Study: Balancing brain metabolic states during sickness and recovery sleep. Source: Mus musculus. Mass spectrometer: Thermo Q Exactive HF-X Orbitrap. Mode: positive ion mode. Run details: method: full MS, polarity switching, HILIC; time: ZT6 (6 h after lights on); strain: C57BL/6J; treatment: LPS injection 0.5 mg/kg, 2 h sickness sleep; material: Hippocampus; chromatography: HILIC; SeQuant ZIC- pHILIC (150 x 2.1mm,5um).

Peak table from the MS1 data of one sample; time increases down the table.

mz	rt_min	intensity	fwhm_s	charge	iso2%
826.739	16.02	3.3e5	12	-	-
625.801	16.02	3.3e5	10	-	-
802.783	16.02	3.2e5	10	-	-
749.801	16.02	3.1e5	13	-	-
772.737	16.02	2.9e5	15	-	-
572.806	16.02	2.9e5	11	-	-
128.965	16.04	3.2e6	9	-	-
128.942	16.04	1.7e6	3	-	-
128.959	16.04	7.7e5	9	-	-
128.948	16.04	7.0e5	12	-	-
623.828	16.04	5.5e5	10	-	-
519.837	16.04	5.4e5	12	-	-
413.873	16.04	5.3e5	11	-	-
274.901	16.04	5.3e5	10	-	-
581.837	16.04	5.1e5	12	-	-
454.845	16.04	4.2e5	20	-	-
168.929	16.04	3.4e5	11	-	-
462.819	16.10	2.1e6	7	-	-
502.812	16.10	1.1e6	6	-	-
568.784	16.10	9.8e5	7	-	-
84.911	16.10	7.2e5	11	-	-
674.748	16.10	3.9e5	6	-	-
564.838	16.10	3.5e5	7	-	-
86.909	16.10	3.4e5	10	-	-
454.832	16.10	3.1e5	6	-	-
630.784	16.10	3.0e5	6	-	-
356.855	16.12	4.1e6	8	-	-
396.848	16.12	2.5e6	8	-	-
312.892	16.12	1.3e6	7	-	-
334.873	16.12	1.2e6	7	-	-
224.912	16.12	9.3e5	7	-	-
396.874	16.12	6.7e5	8	-	-
542.856	16.12	6.6e5	7	-	-
252.889	16.12	6.2e5	7	-	-
268.902	16.12	6.1e5	7	-	-
374.892	16.12	6.0e5	7	-	-
608.776	16.12	6.0e5	7	-	-
144.924	16.12	4.7e5	7	-	-
440.838	16.12	3.9e5	7	-	-
502.838	16.12	3.8e5	6	-	-
418.855	16.12	3.6e5	7	-	-
546.802	16.12	3.3e5	4	-	-
358.853	16.12	3.0e5	6	-	-
626.838	16.12	2.9e5	4	-	-
146.925	16.14	4.2e6	6	-	-
412.822	16.14	1.4e6	6	-	-
478.793	16.14	1.2e6	6	-	-
290.910	16.14	1.2e6	7	-	-
302.854	16.14	1.1e6	6	-	-
186.918	16.14	9.0e5	8	-	-
342.847	16.14	7.3e5	6	-	-
228.910	16.14	7.1e5	8	-	-
584.758	16.14	6.3e5	4	-	-
408.818	16.14	5.6e5	6	-	-
518.786	16.14	5.1e5	4	-	-
144.942	16.14	4.0e5	6	-	-
306.858	16.15	3.2e6	6	-	-
372.829	16.15	2.3e6	6	-	-
258.891	16.15	2.3e6	7	-	-
280.872	16.15	1.7e6	6	-	-
494.767	16.15	8.1e5	4	-	-
350.847	16.15	6.6e5	4	-	-
145.931	16.15	5.2e5	9	-	-
558.830	16.15	4.5e5	4	-	-
308.856	16.15	4.0e5	7	-	-
358.821	16.15	3.9e5	4	-	-
144.932	16.15	3.9e5	3	-	-
144.914	16.15	3.5e5	6	-	-
412.848	16.15	3.4e5	6	-	-
534.760	16.15	3.4e5	3	-	-
424.792	16.15	3.2e5	4	-	-
390.865	16.15	2.9e5	6	-	-
266.865	16.17	5.7e6	6	-	-
236.909	16.17	4.3e6	9	-	-
122.945	16.17	1.9e6	9	-	-
80.954	16.17	1.5e6	9	-	-
388.803	16.17	1.4e6	4	-	-
296.846	16.17	1.2e6	6	-	-
428.796	16.17	1.0e6	4	-	-
202.892	16.17	1.0e6	7	-	-
306.884	16.17	8.6e5	6	-	-
328.865	16.17	8.1e5	6	-	-
268.863	16.17	7.7e5	6	-	-
444.770	16.17	7.5e5	4	-	-
510.741	16.17	7.4e5	4	-	-
318.828	16.17	6.5e5	6	-	-
366.821	16.17	4.9e5	6	-	-
244.883	16.17	4.9e5	7	-	-
324.830	16.17	4.7e5	6	-	-
282.839	16.19	5.6e6	6	-	-
322.831	16.19	2.2e6	6	-	-
404.777	16.19	1.2e6	4	-	-
284.837	16.19	9.1e5	7	-	-
460.744	16.19	6.2e5	4	-	-
344.839	16.19	6.2e5	6	-	-
334.802	16.19	5.9e5	6	-	-
526.715	16.19	5.4e5	4	-	-
590.778	16.19	4.2e5	4	-	-
406.775	16.19	3.4e5	6	-	-
428.822	16.19	3.1e5	4	-	-
